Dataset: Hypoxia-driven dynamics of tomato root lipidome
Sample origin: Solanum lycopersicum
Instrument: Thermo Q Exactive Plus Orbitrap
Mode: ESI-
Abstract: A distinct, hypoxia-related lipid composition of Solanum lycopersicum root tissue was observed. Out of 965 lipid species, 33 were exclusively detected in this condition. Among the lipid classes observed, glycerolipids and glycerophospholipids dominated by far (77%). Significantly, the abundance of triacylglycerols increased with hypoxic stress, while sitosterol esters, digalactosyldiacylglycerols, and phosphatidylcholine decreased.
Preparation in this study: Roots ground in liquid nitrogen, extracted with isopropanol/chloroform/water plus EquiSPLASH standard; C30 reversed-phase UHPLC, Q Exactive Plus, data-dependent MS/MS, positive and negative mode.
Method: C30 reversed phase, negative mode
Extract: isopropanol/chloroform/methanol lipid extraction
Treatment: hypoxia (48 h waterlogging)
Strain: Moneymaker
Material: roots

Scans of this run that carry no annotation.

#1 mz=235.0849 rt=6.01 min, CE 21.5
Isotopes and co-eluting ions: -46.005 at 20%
208.9440 10; 199.8505 25; 178.0398 12; 146.9589 19; 146.9399 9;
145.0161 27; 144.1327 10; 104.0844 10; 103.9185 21; 102.9318 12;
90.9319 23; 70.0333 100

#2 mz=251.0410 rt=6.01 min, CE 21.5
134.9865 44; 129.0181 100

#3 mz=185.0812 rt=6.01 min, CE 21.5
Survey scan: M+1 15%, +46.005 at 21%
185.0808 77; 156.8936 50; 142.0755 9; 141.0908 100; 140.8990 56;
125.0958 30; 115.0381 10; 99.9245 14

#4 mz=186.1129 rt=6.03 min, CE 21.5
186.1128 100; 170.0127 3; 168.8981 4; 158.8925 16; 142.8972 8;
142.0949 7; 137.1805 4; 125.0959 56; 99.9242 5; 93.1218 4;
88.9491 3; 59.0123 4

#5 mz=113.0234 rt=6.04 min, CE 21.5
68.9943 100

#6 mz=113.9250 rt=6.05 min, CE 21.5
113.9249 100; 97.9299 11; 92.0740 1; 69.9976 14; 68.9943 16

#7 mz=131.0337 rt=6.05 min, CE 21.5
131.0342 5; 113.9250 100; 99.9244 37; 98.9378 9; 87.0437 23;
85.0645 7

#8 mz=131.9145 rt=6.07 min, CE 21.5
115.9194 100; 100.9323 6; 99.9244 8; 69.9957 5

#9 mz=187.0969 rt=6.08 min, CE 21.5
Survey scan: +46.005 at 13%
187.0969 100; 159.8929 10; 158.8922 7; 143.8979 6; 143.0709 2;
142.8971 5; 126.0999 4; 125.0958 46; 116.9273 3; 113.9252 5;
99.9246 3; 98.9378 3; 70.9916 4; 70.9875 5; 59.0123 3

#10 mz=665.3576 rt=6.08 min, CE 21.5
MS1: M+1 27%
665.3582 100; 624.7152 2; 585.7520 2; 523.3845 2; 465.1797 3;
379.4451 2; 259.0003 3; 158.9748 4; 119.0326 3; 115.9198 3;
73.9307 6; 73.9269 2

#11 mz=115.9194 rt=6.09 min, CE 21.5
115.9194 100; 99.9244 12; 70.5366 3

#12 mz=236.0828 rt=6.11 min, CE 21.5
236.0833 39; 178.0400 100; 176.0246 94; 174.0092 25; 145.9297 34;
103.9187 46; 87.9234 15

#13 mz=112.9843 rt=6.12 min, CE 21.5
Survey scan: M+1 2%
112.9843 10; 68.9943 100

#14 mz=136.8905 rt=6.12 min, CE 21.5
136.8906 100; 93.0332 9; 62.9963 1

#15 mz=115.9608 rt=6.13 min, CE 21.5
99.9244 100

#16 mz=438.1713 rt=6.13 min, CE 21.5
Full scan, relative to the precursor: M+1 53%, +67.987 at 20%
393.1740 100; 285.8416 8; 285.0278 7; 200.8349 7; 144.9223 29;
115.9192 37; 100.9319 16; 99.9245 54; 61.9863 6

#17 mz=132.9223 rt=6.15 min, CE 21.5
132.9223 20; 116.9196 5; 115.9194 100; 100.9322 11

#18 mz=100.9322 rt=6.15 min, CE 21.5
100.9636 1; 100.9322 100; 100.9247 24; 100.8978 1; 99.9244 24

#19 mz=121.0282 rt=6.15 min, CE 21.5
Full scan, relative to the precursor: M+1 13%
121.0282 100; 94.0284 2; 55.9507 1; 51.9312 1

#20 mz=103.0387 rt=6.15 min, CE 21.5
103.0384 39; 100.9245 100; 99.9244 22; 59.0487 18; 57.0331 64

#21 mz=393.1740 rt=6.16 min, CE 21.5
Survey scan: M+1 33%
393.1743 100; 375.1649 4; 196.9302 3; 116.9277 7; 99.9245 3

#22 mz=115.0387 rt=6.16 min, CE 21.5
99.9244 100; 97.9299 9; 68.9942 7

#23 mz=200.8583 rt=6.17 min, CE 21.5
200.8586 100; 156.8936 1; 99.9243 7

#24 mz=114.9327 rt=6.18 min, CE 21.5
114.9328 100; 99.9244 80; 97.9300 10; 68.9943 7

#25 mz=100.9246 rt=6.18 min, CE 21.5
100.9322 100; 100.9247 29; 100.8984 1; 99.9243 30

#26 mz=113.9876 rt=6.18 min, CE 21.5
113.9876 17; 97.9299 65; 69.9976 75; 68.9943 100

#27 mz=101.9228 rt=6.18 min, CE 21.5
101.9227 52; 99.9244 100

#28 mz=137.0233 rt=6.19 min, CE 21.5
137.0235 100; 109.0639 15; 93.0332 76; 77.0856 13; 70.9267 15

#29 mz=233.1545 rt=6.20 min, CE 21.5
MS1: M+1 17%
233.1543 100; 188.9420 1; 129.0173 1; 108.1451 1; 83.0487 2

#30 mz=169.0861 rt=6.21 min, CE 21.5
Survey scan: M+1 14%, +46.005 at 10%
169.0856 35; 125.0959 100; 125.0595 7; 97.0641 5; 71.0487 7

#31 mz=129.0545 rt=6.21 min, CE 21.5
129.0542 50; 101.0230 22; 99.9243 100; 88.0466 29; 85.0280 63

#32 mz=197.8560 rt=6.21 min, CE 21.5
197.8559 100; 118.9893 3; 69.0257 58

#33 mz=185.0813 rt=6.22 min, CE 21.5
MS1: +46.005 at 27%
185.0809 83; 156.8941 60; 141.0908 100; 140.8986 34; 139.8885 10;
125.0956 24; 99.9240 13; 97.0646 13

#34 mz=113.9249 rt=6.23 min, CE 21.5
113.9249 100; 97.9299 12; 69.9976 16; 68.9943 18

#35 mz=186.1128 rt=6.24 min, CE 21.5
186.1128 100; 158.8923 8; 142.8970 5; 125.0959 64; 70.9596 10;
70.9553 9

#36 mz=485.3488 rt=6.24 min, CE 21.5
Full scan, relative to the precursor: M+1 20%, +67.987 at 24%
485.3490 100; 261.1317 17; 259.9286 10; 255.2326 47; 247.1185 35;
241.2176 12; 229.1085 44; 173.0809 22; 125.0963 12; 116.8894 12;
111.0799 44

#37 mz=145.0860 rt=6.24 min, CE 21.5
116.9270 5; 116.9194 11; 115.9194 100; 101.9324 8; 100.9322 87;
99.9245 7

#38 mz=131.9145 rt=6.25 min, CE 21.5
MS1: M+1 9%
115.9194 100; 100.9322 6; 99.9244 8; 69.9930 5

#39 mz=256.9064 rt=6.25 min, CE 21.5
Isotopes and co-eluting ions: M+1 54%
198.8639 100

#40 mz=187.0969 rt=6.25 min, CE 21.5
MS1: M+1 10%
187.0969 100; 159.8929 12; 158.8920 8; 143.8977 8; 143.0704 2;
142.8972 3; 126.0997 3; 125.0958 47; 116.9276 2; 115.9192 2;
113.9250 6; 99.9243 4

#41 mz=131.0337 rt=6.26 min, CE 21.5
131.0339 11; 113.9250 100; 99.9243 39; 98.9377 6; 87.0437 28;
85.0644 6; 68.9058 4

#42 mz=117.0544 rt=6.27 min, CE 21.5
100.9246 15; 99.9244 100

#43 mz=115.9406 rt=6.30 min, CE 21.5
99.9244 100

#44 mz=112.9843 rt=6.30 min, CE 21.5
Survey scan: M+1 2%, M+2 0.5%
112.9843 10; 68.9943 100

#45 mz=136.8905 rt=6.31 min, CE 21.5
136.8905 100; 95.1205 2; 93.0332 9

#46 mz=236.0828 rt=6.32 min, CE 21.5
236.0840 24; 190.9268 17; 184.9146 12; 178.0400 100; 176.0242 83;
174.0086 20; 146.9366 16; 145.9296 14; 103.9188 44; 94.9821 13;
91.9299 16; 79.9448 11

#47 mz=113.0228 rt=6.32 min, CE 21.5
68.9943 100

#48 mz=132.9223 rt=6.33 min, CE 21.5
132.9222 21; 116.9195 4; 115.9194 100; 100.9322 8

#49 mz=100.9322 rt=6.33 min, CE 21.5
100.9322 100; 100.9247 26; 100.8989 1; 99.9243 27

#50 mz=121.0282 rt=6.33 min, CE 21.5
121.0282 100; 100.9244 2; 94.0283 4

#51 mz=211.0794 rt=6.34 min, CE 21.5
211.0793 100; 178.8579 6; 167.1068 9; 137.0742 2; 116.9285 20;
92.9373 2; 74.9182 2; 67.9087 2

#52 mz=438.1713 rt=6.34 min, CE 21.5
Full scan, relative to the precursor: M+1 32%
393.1743 100; 144.9225 58; 115.9193 43; 106.8541 8; 100.9321 25;
99.9244 74; 92.9709 7

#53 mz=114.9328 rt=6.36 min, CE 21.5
114.9328 100; 99.9243 73; 97.9299 12; 68.9942 7

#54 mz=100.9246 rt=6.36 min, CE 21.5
100.9247 100; 70.8819 6

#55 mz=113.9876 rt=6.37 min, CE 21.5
113.9875 20; 97.9299 74; 69.9976 96; 68.9942 100

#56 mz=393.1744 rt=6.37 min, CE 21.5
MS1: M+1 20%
393.1742 100; 375.1674 3; 240.7431 3; 129.1073 3; 116.9273 8;
99.9245 5; 82.9820 3

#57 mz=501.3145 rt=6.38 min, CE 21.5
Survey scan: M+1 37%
501.3150 100; 381.4503 3; 208.1903 2; 199.9586 2; 174.0962 3;
87.1002 3; 61.0038 2

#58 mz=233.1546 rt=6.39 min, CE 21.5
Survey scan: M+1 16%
233.1543 100; 188.9417 1; 83.0486 1

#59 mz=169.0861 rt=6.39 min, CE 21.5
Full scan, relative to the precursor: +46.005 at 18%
169.0860 41; 125.0959 100; 125.0596 11; 71.0486 9

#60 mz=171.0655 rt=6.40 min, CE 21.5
171.0654 40; 127.1112 14; 127.0752 100; 53.0624 8

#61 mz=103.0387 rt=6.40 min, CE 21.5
103.0384 43; 100.9246 100; 99.9240 17; 88.0961 10; 57.0331 81

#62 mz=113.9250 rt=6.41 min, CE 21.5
113.9249 100; 97.9299 12; 69.9976 16; 68.9943 17

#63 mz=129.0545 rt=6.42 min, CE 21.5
129.0548 15; 99.9242 37; 85.0281 27; 84.9371 10; 78.8783 8;
70.0416 100
